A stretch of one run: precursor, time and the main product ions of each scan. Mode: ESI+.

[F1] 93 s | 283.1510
large (>50%): 283.1486. medium (10-50%): 281.1361,129.0540,117.0663. small (<10%): 265.1343,228.0865,155.0084,143.0040,137.0638,133.0662,119.0556,105.0593,95.0424,91.0464.

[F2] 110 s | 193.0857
large (>50%): 91.0501. medium (10-50%): 138.0656,110.0713. small (<10%): 135.0416,127.0205,117.0686,107.0522,93.0612,92.0590.

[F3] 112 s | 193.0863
large (>50%): 91.0501. medium (10-50%): 138.0675,110.0627. small (<10%): 123.0191,107.0456.

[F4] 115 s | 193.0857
large (>50%): 91.0505. medium (10-50%): 138.0645,92.0576. small (<10%): 135.0517,110.0732,109.0373,107.0454,105.0566.

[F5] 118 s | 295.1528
large (>50%): 295.1515. small (<10%): 213.1186,206.0477,188.0780,170.0425,169.0485,167.0376,160.1281,153.0587,147.0804,121.0673,120.0886,99.0425,91.0528.

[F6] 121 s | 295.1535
large (>50%): 295.1526. small (<10%): 209.0425,205.0907,191.0232,173.0065,159.1096,155.0439,153.0540,143.0786,136.0764,112.9955,107.0501,105.0693,93.0741.

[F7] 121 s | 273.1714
large (>50%): 123.1127,121.0974,119.0825,105.0697,95.0826,93.0673,91.0499. medium (10-50%): 147.1094,136.0756,135.0798,133.0980,130.0754,109.0969,107.0801.

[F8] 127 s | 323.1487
large (>50%): 323.1486. medium (10-50%): 305.1295,303.1044,281.1045,232.0899,199.0750. small (<10%): 312.0706,263.0919,260.0800,207.1160,121.0528,112.0463,95.0752,91.0528.

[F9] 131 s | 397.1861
large (>50%): 397.1834. medium (10-50%): 395.1684,305.1370. small (<10%): 394.2149,306.1454,278.0978,266.1111,261.1434,243.0774,237.1175,202.0869,182.0461,160.0838,134.0669.

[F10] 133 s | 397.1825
large (>50%): 397.1833. medium (10-50%): 305.1381. small (<10%): 395.1632,355.0901,307.1501,306.1378,287.1265,266.1044,261.1459,248.0963,239.1662,195.0293,180.0374,160.0433.

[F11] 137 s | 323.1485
large (>50%): 323.1472. medium (10-50%): 305.1200. small (<10%): 307.1453,303.1142,290.0960,277.1288,275.0959,261.1011,248.0992,231.1387,202.0802,141.0653,117.0664,109.0573.

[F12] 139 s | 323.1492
large (>50%): 323.1479. medium (10-50%): 305.1340. small (<10%): 313.1373,304.1034,303.1054,288.0809,278.1085,265.0974,261.0993,175.0628,159.0801,135.0448,116.0703,105.0679.

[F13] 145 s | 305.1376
large (>50%): 305.1384. small (<10%): 279.1415,272.0827,267.1277,243.1325,149.1244,133.1111,123.0862,121.1002,120.0854,112.0730,108.0466,107.0828,105.0676.

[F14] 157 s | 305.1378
large (>50%): 305.1342. medium (10-50%): 260.1147,221.0899,93.0674. small (<10%): 288.0710,287.0967,274.0735,273.0932,270.7076,270.1766,231.0599,197.0547,109.0686,91.0496.

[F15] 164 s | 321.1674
large (>50%): 319.1524. medium (10-50%): 305.1082,303.1069,301.0879,279.1057,273.1004,261.1187,257.0758,245.0947,241.0726,235.0447,233.0979,209.0895,107.0830.

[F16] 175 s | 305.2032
large (>50%): 305.2013. medium (10-50%): 105.0675. small (<10%): 303.1525,289.1301,287.1100,273.0717,263.0964,219.0875,201.1425,164.0512,159.0612,132.0730,110.0807.

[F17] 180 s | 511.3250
large (>50%): 267.1594. medium (10-50%): 386.2365,273.1566,268.1618. small (<10%): 386.7363,282.1624,264.1519.

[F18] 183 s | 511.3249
large (>50%): 267.1591. medium (10-50%): 386.2397,282.1615,273.1549,268.1620,265.1071. small (<10%): 386.7348,269.1528,266.1113,209.1003.

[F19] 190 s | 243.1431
large (>50%): 214.1108,113.0587. medium (10-50%): 243.1446,213.1008. small (<10%): 215.1237,200.0744,186.1015,185.1077,123.0711,117.0619,114.0656,109.0603.

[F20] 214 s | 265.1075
large (>50%): 250.1555,235.1341. medium (10-50%): 251.1597,249.1480,245.0936,236.1503,219.1647,192.1440,149.0892,93.0657.

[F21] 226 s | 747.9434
large (>50%): 425.2776,326.2102,257.1256. medium (10-50%): 637.4355,524.3459,426.2777,327.2122,298.2141,258.1292,227.1400. small (<10%): 587.2925,525.3471,418.2070,383.2653.

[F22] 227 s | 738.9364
large (>50%): 425.2799,326.2108,257.1267. medium (10-50%): 524.3396,426.2841,340.2206,327.2148,298.2132,258.1309,227.1376. small (<10%): 637.4347,439.2838,299.2202,241.1545.

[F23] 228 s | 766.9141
large (>50%): 766.9141. medium (10-50%): 764.4136,763.9030. small (<10%): 765.4083,764.9146,757.9113,735.9297,696.8657,696.3774,396.2830,340.2380,326.2080,241.1567,114.0889.

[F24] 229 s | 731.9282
large (>50%): 425.2764,326.2121. medium (10-50%): 661.3897,525.3474,524.3495,426.2800,327.2127,299.2187,298.2160,284.1967,257.1266,228.1413,227.1416,157.1313.

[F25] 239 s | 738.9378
large (>50%): 425.2754,326.2100,298.2150. medium (10-50%): 668.8955,668.3826,524.3416,496.3608,440.2790,426.2788,340.2276,327.2128,299.2492,257.1239,227.1410.

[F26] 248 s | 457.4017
large (>50%): 313.2747. medium (10-50%): 457.4026,314.2774. small (<10%): 398.3262,282.2813,257.2481,116.0738.

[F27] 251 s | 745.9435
large (>50%): 439.2927,340.2262,312.2296,241.1566. medium (10-50%): 675.4031,538.3660,510.3641,440.2903,341.2265,326.2154,313.2402,298.2040,257.1234,242.1597.

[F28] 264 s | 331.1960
large (>50%): 240.2679,91.0505. medium (10-50%): 241.2682. small (<10%): 203.0427.

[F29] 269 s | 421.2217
large (>50%): 421.2212. medium (10-50%): 419.2238,299.2569. small (<10%): 379.1379,325.2790,322.2247,267.1313,149.1334.

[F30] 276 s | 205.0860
large (>50%): 121.1000,93.0666,91.0504. medium (10-50%): 122.1009,109.1007,107.0821,105.0677,95.0833. small (<10%): 149.1353,123.0883,119.0812,106.0742,94.0675.

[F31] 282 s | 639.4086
large (>50%): 639.4028. medium (10-50%): 337.2357,335.2552. small (<10%): 637.4368,436.2650,435.2728,399.2339,338.2401,335.1328,325.2374,322.2244,293.1159,156.0724,95.0425.

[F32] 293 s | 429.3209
large (>50%): 429.3203. medium (10-50%): 324.3283. small (<10%): 427.2188,426.2167,385.1664,325.3301,313.3000,297.2448,259.1699,130.0508,129.0369,128.0343,99.0544.

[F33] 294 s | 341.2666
large (>50%): 341.2686. medium (10-50%): 296.1192,171.0083,105.0742. small (<10%): 339.2910,315.1744,314.2049,299.1575,293.1167,278.0970,261.0843,237.1195,91.0447.

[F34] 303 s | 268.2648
large (>50%): 241.0729,229.2157. medium (10-50%): 253.0728,247.2362,242.0722,240.0615,226.0437,225.0377,223.0598,213.0388,136.0714,107.0810,95.0828. small (<10%): 230.2251.

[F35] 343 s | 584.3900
large (>50%): 584.3870. medium (10-50%): 582.8698,582.3700. small (<10%): 581.4043,558.0162,400.8016,359.2817,341.2771,338.2812,324.2637,323.2667,177.1093,116.0773,115.0900.

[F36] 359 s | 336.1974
large (>50%): 280.1349. medium (10-50%): 336.1932,298.3141,281.1397,224.0743,107.0456. small (<10%): 333.1002,257.2570,252.1409,236.8848,135.1169,134.0963,132.0419,95.0797.

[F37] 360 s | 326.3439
large (>50%): 326.3466. medium (10-50%): 285.2815,257.2699,256.2656,109.0955. small (<10%): 324.3171,303.3032,287.2697,286.2867,247.2364,215.2008,97.0912,95.0821,93.0727.

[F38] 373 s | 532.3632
large (>50%): 532.3616. medium (10-50%): 529.4118,441.8141,433.2615,377.1914,321.1306. small (<10%): 530.8575,530.3597,367.3037,292.2165,283.2652,282.2943,277.1946,155.0785.

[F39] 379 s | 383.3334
large (>50%): 383.3343. medium (10-50%): 381.3227,109.1012,95.0814. small (<10%): 380.3142,365.3390,333.3375,321.3047,273.2407,189.1251,161.0993,123.1143,111.1128,107.0771.

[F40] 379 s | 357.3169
large (>50%): 357.3199,354.3746. medium (10-50%): 355.3761,355.2996,285.3036,284.2942,259.2032. small (<10%): 354.2848,301.2699,109.0907,97.1002,95.0798.

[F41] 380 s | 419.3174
large (>50%): 149.0224. medium (10-50%): 417.3229,369.3471,150.0264,135.1172. small (<10%): 371.3476,357.3343,285.2639,207.1215,177.1543,161.1309,147.1188,121.1008,120.0784.

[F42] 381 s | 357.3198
large (>50%): 357.3179,354.3724. medium (10-50%): 355.3763,355.2766,285.3002,284.3008. small (<10%): 339.3100,313.1847,287.2347,109.0981.

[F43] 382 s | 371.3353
large (>50%): 371.3338,369.3210. medium (10-50%): 368.3349,109.0938. small (<10%): 353.3219,319.3400,312.3215,287.2434,279.1341,269.2200,260.2095,105.0327,95.0824,91.0452.

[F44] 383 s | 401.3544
large (>50%): 401.3542,399.3474,384.3210,160.0747. medium (10-50%): 398.3561,385.3320,357.3196,268.3029,134.0596. small (<10%): 356.3452,348.3722,161.0773,148.0842,146.0650.

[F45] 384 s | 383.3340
large (>50%): 383.3305. medium (10-50%): 381.3227,95.0829. small (<10%): 380.3336,365.3387,331.3396,313.2606,273.2315,231.1869,137.1338,123.1116,121.0983,109.0955,97.0959.

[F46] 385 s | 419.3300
large (>50%): 417.3034. medium (10-50%): 404.2747,371.3369,369.3505,367.3567,358.3213,271.1834,259.2561,248.1490,247.2363,229.2100,203.1791,180.0196,153.9764.

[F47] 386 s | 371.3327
large (>50%): 371.3330. medium (10-50%): 369.3265,368.3909. small (<10%): 353.3203,273.2283,259.2189,245.1984,213.1821,109.1012.

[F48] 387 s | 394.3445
large (>50%): 394.3479. medium (10-50%): 391.2967,109.1004,95.0804. small (<10%): 346.3548,344.3275,322.2466,304.2932,161.1173,149.0280,135.1157,134.1003,121.1019.

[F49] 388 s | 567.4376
large (>50%): 567.4384. medium (10-50%): 565.3737. small (<10%): 327.3295,312.3137,311.3080,310.3105,309.3244,299.3087,284.2698,282.2788,281.2932,250.2719,220.1144,209.1143.

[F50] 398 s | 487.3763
large (>50%): 487.3775. medium (10-50%): 445.3487. small (<10%): 485.3822,484.4632,461.3365,447.3593,446.3495,444.3302,443.3268,441.2869,439.3679,355.2333,257.2566.

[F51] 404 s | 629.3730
large (>50%): 629.3724. small (<10%): 627.4517,366.3099,358.3206,352.2981,313.2775,116.0750,115.0812.

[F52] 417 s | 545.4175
large (>50%): 545.4166. medium (10-50%): 543.4325,528.4695,487.3763,441.8061. small (<10%): 495.8270,486.3727,466.7372,443.8335,440.8357,368.7994,270.2494,233.1619,163.1492.

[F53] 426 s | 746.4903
large (>50%): 551.3286,495.2638. medium (10-50%): 608.3960,607.3912,552.3318,496.2687,439.2021. small (<10%): 663.4615,553.3328,440.2039,383.1404.

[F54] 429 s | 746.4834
large (>50%): 551.3270,495.2621. medium (10-50%): 608.3936,607.3884,552.3269,496.2644,439.2019,383.1416. small (<10%): 663.4471,553.3247,497.2724,440.2037.

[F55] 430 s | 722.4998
large (>50%): 685.4315. medium (10-50%): 686.4368,551.3292,495.2632,439.2008. small (<10%): 607.3875,552.3297,496.2705.

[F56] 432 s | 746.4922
large (>50%): 551.3295,495.2657. medium (10-50%): 608.3918,607.3931,552.3323,496.2692,439.2056. small (<10%): 742.6905,663.4612,497.2702,440.2031,383.1418,327.0697.

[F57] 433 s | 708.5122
large (>50%): 551.3302,495.2642. medium (10-50%): 664.4565,663.4581,608.3896,607.3931,552.3318,496.2656,440.2053,439.2029. small (<10%): 706.4938,609.3824,497.2606,489.3102.

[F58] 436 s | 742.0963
large (>50%): 742.0999,740.5020,740.2474,739.9991. medium (10-50%): 663.4606. small (<10%): 739.5363,712.8694,686.7711,607.4038,599.1974,551.3372,466.3120,273.1900,195.0018.

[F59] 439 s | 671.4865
large (>50%): 511.3795. medium (10-50%): 669.9387,669.4359,585.4535,512.3792. small (<10%): 667.9623,667.2103,586.4581,568.4514,567.4436,524.3745,517.4703,258.1583,257.1525.

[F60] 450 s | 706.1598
large (>50%): 706.1641. medium (10-50%): 704.4792,704.2665,704.0582,703.7117,511.3377,496.3455,409.2786. small (<10%): 703.5541,563.9462,489.9765,460.3058,438.2789,408.7542.

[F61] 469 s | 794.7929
large (>50%): 794.7870. medium (10-50%): 792.5371,792.3434,792.1352,791.9439,791.7399,791.5376,791.3367,791.1353. small (<10%): 790.5636,783.3198,783.1390,782.9280,782.7397.

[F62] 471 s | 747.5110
large (>50%): 747.5082,744.8972. medium (10-50%): 745.7015,745.5103,745.3054,745.1134,744.7065. small (<10%): 745.8831,744.5131,743.9874,743.6619,732.4883,715.6818,709.3922.

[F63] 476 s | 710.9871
large (>50%): 710.9840. small (<10%): 708.2903,708.0654,707.8684,707.6519,707.4999,707.2759,583.3908,475.2980,424.7815,410.2379,375.2330,366.2381,357.2078.

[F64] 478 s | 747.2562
large (>50%): 709.3857. medium (10-50%): 747.2588,745.5194,745.2914,745.1628,744.8694,710.3849. small (<10%): 744.7023,711.3898.

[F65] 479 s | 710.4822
large (>50%): 710.4838. medium (10-50%): 707.8610,707.4688,707.2851,707.0749,706.6873,697.7386,686.4674,607.4003,591.3672. small (<10%): 699.7199,658.9498,623.2258,571.3692.

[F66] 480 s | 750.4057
large (>50%): 709.3828. medium (10-50%): 712.3819,711.3817,710.3829. small (<10%): 747.7545,747.5026,747.2561,693.3560.

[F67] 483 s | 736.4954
large (>50%): 736.4941. small (<10%): 733.6969,733.5013,733.2946,733.0954,732.8981,732.1515,724.4875,709.4984,699.7065,584.8977,549.3661,495.3194,459.2870.

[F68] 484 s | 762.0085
large (>50%): 762.0148. small (<10%): 759.0174,758.7668,758.5067,747.2596,745.2957,744.8918,742.7418,642.4135,635.9329,613.4020,549.3719,503.9953,490.3109.

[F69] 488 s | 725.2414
large (>50%): 725.2413. medium (10-50%): 685.4390. small (<10%): 723.5184,722.3322,721.4433,715.4935,712.5235,711.9860,710.4656,686.4460,626.4357,605.4236,491.3279,489.3283.

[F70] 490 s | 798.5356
large (>50%): 798.5376. medium (10-50%): 796.9438,796.7348,795.1306,794.9357,794.7281,794.5334. small (<10%): 795.7378,795.5291,795.3254,783.7762,783.3269,782.9316,782.5330.

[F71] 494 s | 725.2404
large (>50%): 725.2448. medium (10-50%): 685.4330. small (<10%): 723.5007,722.0834,716.4980,712.4456,711.8313,687.4272,686.4377,649.4288,637.4173,589.7183,576.3760,505.3282.

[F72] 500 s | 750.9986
large (>50%): 750.9968. small (<10%): 748.8228,748.6902,748.5039,747.9009,747.4905,747.2755,747.0845,739.6873,736.6810,736.2890,736.0879,735.8807,709.3740.

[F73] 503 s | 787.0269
large (>50%): 787.0181. medium (10-50%): 785.5167,783.3275,783.1196. small (<10%): 785.3453,785.1829,784.2350,783.5280,782.9252,782.5110,774.5099,774.3021,774.1137,771.5344.

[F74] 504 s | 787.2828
large (>50%): 787.2814. medium (10-50%): 785.7287,785.5261. small (<10%): 784.8758,784.5436,784.2161,783.8807,783.7385,783.5340,783.3496,782.9492,774.5187,773.9130,620.9358.

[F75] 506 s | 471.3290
large (>50%): 471.3288. small (<10%): 469.3015.

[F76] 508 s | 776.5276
large (>50%): 776.5272. medium (10-50%): 774.7280,774.5314,774.3218,774.1251,773.9230. small (<10%): 774.9219,773.7133,773.5443,773.3496,766.1142,765.5164,765.3159,699.4730.

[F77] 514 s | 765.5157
large (>50%): 765.5094. small (<10%): 763.5061,763.0911,762.8962,762.7025,762.5170,762.3095,762.1129,761.9037,736.2766,729.4786,728.7386,707.4761,424.2764.

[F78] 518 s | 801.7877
large (>50%): 801.7838. small (<10%): 800.1418,799.9411,798.5414,797.7457,797.1304,786.3256,786.1172,785.9199,785.7319,765.9247,765.5119,765.2859,765.0129.

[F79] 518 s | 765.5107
large (>50%): 765.5099. small (<10%): 763.6859,763.5033,763.3195,762.9162,762.7188,762.5103,762.3082,762.1057,753.8895,753.7166,753.4939,751.4964,729.2222.

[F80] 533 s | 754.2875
large (>50%): 754.2823. small (<10%): 751.9206,751.7076,751.5422,751.3306,750.6857,744.9146,743.0952,742.8954,687.5695,664.5002,506.3703,489.8281,440.6582.

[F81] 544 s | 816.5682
large (>50%): 816.5624. medium (10-50%): 814.9619,814.5532. small (<10%): 814.7599,814.0546,812.9667,812.5563,812.3523,806.3363,806.1467,803.5604,803.3489,794.5419,786.1369.

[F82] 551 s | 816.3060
large (>50%): 816.3023. medium (10-50%): 814.7442. small (<10%): 814.5391,813.1342,812.9500,812.7446,812.5382,812.3304,806.3625,806.1367,805.5571,803.7479,803.3414,803.1445.

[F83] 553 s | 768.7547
large (>50%): 768.7613. medium (10-50%): 766.4997,766.1002,765.8986,765.7026,765.5078,765.3243. small (<10%): 766.3022,765.1140,764.9545,756.9088,754.6871,753.2839,568.8656.

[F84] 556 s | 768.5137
large (>50%): 768.5114. medium (10-50%): 766.5057,765.9052,765.6968,765.4996,765.3206,765.1194. small (<10%): 766.3105,766.0922,764.9101,757.1030,756.6846,745.2948,511.3270.

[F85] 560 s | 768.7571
large (>50%): 768.7525. medium (10-50%): 766.3128,766.1044,765.9078,765.7177,765.5107,765.3187,765.1105,764.9045,757.0950,756.4928. small (<10%): 766.5005,754.4930,734.3252.

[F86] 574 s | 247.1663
large (>50%): 124.0835. medium (10-50%): 148.0848,107.0569. small (<10%): 165.1127,125.0863.

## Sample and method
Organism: Streptomyces sp. QL37
MS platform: microTOF LC
Preparation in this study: Culture extracts diluted 1:10 and analysed by microTOF LC-MS; media controls diluted 1:10 or 1:100.
This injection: medium: minimal medium (MM); genotype: knockout of lugOII
Study: Streptomyces species QL37 standards
Repository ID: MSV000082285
